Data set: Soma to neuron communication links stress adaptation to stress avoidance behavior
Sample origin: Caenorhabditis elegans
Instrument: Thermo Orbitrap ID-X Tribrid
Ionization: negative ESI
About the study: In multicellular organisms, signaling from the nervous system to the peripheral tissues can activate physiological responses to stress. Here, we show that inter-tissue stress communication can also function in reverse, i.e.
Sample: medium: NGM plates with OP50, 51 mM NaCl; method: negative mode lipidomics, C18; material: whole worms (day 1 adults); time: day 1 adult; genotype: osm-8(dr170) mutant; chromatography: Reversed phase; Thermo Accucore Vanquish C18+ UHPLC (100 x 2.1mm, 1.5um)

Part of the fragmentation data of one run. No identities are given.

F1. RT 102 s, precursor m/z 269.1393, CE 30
72.9932:100

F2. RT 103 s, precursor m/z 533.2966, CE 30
59.0137:100; 61.9884:94; 169.1327:61; 272.9275:61; 383.0913:60

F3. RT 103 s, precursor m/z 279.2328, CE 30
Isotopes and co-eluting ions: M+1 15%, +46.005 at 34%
88.0055:9; 279.2322:100

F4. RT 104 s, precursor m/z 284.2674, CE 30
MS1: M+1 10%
59.0138:12; 68.9406:11; 107.6292:9; 284.2672:100

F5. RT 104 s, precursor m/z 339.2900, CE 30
59.0139:12; 339.2913:100

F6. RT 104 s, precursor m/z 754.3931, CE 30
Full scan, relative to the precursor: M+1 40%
106.8920:31; 109.0664:100; 153.0563:89; 204.9644:31; 264.0922:33; 264.7302:32; 301.2173:71; 680.3542:58

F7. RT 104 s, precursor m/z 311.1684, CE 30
129.0871:14; 190.8291:15; 275.7255:16; 311.1690:100

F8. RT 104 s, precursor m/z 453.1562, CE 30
59.0139:21; 61.9883:20; 125.9868:13; 159.7966:14; 424.1189:17; 453.1564:100

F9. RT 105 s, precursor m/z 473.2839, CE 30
57.0347:7; 59.0138:65; 96.0391:6; 156.9836:8; 473.2813:100

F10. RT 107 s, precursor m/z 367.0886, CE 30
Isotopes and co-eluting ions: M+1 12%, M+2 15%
86.8619:9; 110.9416:8; 323.1543:8; 351.0600:11; 367.0881:100

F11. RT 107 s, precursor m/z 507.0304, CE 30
61.9883:20; 281.2500:19; 284.9741:100; 358.6823:13; 462.2006:9

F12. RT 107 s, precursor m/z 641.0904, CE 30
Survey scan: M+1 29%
70.6929:45; 94.9968:100; 136.6780:48; 161.5078:48; 173.0256:87; 247.7690:50

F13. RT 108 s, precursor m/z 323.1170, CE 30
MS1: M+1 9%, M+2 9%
71.8929:3; 150.9887:100; 160.1544:3; 323.1166:6

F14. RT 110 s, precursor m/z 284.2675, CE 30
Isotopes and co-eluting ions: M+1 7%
59.0139:14; 74.3212:9; 75.9608:9; 92.5283:12; 93.5032:8; 284.2679:100

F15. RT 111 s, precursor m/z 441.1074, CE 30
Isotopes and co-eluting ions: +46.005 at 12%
55.8903:14; 59.0140:37; 169.0834:14; 223.1764:12; 225.0072:14; 295.8667:15; 357.0131:29; 425.0777:100

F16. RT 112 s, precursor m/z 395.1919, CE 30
81.3040:100

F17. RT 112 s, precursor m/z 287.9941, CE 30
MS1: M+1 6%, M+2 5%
59.0138:100; 87.0089:12; 203.9742:10; 227.9733:14

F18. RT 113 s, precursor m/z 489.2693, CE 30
57.0441:30; 59.0139:100; 61.9883:37; 91.8715:31; 99.9353:29; 429.0583:36; 489.2674:54

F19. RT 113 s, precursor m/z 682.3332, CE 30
141.0169:100; 176.7897:12; 327.3741:13; 357.8886:11

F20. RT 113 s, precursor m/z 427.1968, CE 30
55.1641:55; 59.0140:100; 94.7153:53; 96.5874:60; 101.1440:63; 316.5706:62

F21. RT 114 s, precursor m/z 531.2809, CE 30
59.0140:100; 61.9883:77; 70.0311:62; 80.0523:66; 87.0092:76; 97.0669:72; 143.0712:76; 197.7764:70; 380.3443:69

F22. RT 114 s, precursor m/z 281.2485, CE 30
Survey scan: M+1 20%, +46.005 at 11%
86.6685:2; 281.2486:100

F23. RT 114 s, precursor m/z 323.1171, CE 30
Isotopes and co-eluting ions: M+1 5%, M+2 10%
150.9888:100; 158.8496:2; 200.0778:2; 207.8943:2; 323.1189:5

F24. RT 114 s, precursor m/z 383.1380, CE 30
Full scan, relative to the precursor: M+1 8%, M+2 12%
59.0137:11; 150.9888:100; 323.1168:51

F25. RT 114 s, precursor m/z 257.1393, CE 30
57.0346:48; 87.0083:63; 137.0607:38; 153.0921:58; 155.0708:34; 257.1411:100

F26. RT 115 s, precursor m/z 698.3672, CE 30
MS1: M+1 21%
115.0400:100; 158.0378:21; 262.9901:19; 301.2188:45

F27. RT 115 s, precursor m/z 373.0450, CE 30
59.0138:100; 79.9267:13; 93.9679:15; 95.1256:17; 198.9424:13; 357.0151:26

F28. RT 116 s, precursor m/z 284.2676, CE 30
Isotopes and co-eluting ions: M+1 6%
59.0141:19; 64.9795:10; 139.1823:10; 195.9291:11; 284.2676:100

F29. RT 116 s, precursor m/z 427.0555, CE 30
59.0136:79; 87.0087:35; 388.3492:32; 427.0546:100

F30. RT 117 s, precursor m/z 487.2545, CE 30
59.0138:100; 205.0738:31

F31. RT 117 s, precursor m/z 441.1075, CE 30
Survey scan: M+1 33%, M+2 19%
59.0138:15; 61.9885:6; 225.0067:12; 250.8588:5; 293.0721:7; 355.2192:8; 357.0155:18; 396.1781:7; 425.0759:100; 441.1078:7

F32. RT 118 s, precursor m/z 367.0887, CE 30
50.4525:18; 57.2458:18; 62.3014:16; 92.3419:16; 97.3551:17; 97.4176:15; 146.6622:18; 367.0897:100

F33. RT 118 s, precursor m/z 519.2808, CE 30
59.0137:100; 87.0088:69; 106.8028:51; 277.7982:49; 343.6488:46

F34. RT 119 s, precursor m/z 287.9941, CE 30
59.0139:100; 78.9041:6; 227.9736:9

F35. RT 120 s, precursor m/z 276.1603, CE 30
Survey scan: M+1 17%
125.0586:13; 129.0731:13; 245.9397:15; 276.1592:100

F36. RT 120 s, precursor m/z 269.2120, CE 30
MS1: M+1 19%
72.9932:5; 269.2130:100

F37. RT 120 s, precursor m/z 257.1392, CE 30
57.0346:56; 59.0136:46; 87.0088:51; 87.0452:41; 116.8421:31; 118.1120:40; 127.0753:36; 130.9848:35; 155.0723:56; 213.1125:42; 257.1411:100

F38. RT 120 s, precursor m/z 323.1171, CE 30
52.7115:89; 53.2113:71; 57.0911:81; 58.4577:100; 70.3708:80; 72.9886:74; 75.4781:79; 78.4748:70; 86.2299:83; 88.7603:74; 124.4517:86

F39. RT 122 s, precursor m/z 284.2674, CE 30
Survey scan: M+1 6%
57.9362:10; 127.1134:9; 136.8852:8; 280.9536:9; 284.2677:100

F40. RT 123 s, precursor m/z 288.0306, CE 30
59.0138:100; 203.9740:9; 227.9748:10

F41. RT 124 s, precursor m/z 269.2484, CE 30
143.0721:13; 269.2488:100

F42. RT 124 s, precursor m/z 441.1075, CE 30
59.0139:58; 325.9899:18; 346.0185:20; 425.0784:100

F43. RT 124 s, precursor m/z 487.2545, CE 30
59.0138:100; 61.9886:47; 87.0092:47

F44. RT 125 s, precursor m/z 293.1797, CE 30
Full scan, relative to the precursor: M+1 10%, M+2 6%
96.9603:6; 127.8565:3; 193.1614:4; 293.1796:100

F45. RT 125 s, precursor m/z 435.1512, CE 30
57.0347:7; 59.0139:21; 61.9884:7; 64.0603:8; 73.0297:9; 241.8784:7; 253.7206:7; 270.0169:7; 282.7128:8; 350.7310:7; 358.8520:8; 372.8498:7; 435.1510:100

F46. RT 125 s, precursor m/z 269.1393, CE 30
51.9628:100

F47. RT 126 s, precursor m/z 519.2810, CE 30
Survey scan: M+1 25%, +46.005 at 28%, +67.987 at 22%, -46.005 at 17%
59.0137:100; 69.6495:48; 94.6741:52; 103.7877:45; 121.7454:52; 271.7711:46

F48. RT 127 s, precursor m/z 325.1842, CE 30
55.9833:12; 63.9929:11; 132.9370:12; 151.0386:13; 281.2127:20; 281.2472:15; 319.7862:15; 325.1851:100

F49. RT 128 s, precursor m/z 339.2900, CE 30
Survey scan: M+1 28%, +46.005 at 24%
204.1538:6; 339.2914:100

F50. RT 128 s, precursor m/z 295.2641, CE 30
131.8622:11; 295.2656:100

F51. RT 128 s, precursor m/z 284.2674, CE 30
59.0136:21; 279.2098:10; 284.2671:100

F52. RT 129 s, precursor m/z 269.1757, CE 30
72.9931:64; 269.1772:100

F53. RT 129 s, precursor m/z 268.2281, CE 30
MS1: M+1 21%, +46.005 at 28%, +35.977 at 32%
197.2797:100

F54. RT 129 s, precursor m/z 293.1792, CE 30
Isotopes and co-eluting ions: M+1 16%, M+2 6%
51.6635:97; 61.1500:79; 74.2327:86; 254.3646:95; 281.4842:100

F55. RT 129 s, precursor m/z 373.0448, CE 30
59.0139:47; 120.9335:13; 197.0542:14; 225.0082:14; 226.0106:18; 229.8827:13; 358.0146:100

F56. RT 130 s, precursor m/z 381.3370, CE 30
59.0139:24; 67.9411:16; 217.0037:45; 381.3425:100

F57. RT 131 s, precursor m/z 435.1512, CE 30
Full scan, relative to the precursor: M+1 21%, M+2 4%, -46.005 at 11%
57.0345:4; 59.0137:9; 87.0088:3; 348.8462:3; 359.0112:3; 419.1223:5; 435.1516:100

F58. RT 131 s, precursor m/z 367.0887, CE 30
59.0136:15; 202.8676:12; 367.0913:100

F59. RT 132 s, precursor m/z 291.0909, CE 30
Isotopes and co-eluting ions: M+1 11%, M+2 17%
59.0140:30; 76.8562:17; 154.3049:16; 185.5029:15; 241.5750:16; 284.5827:15; 291.0918:100

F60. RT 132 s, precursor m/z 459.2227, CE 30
59.0139:100; 63.1783:33; 68.5373:38; 69.2863:33; 81.6157:39; 85.4858:37; 119.2936:38; 459.2288:51
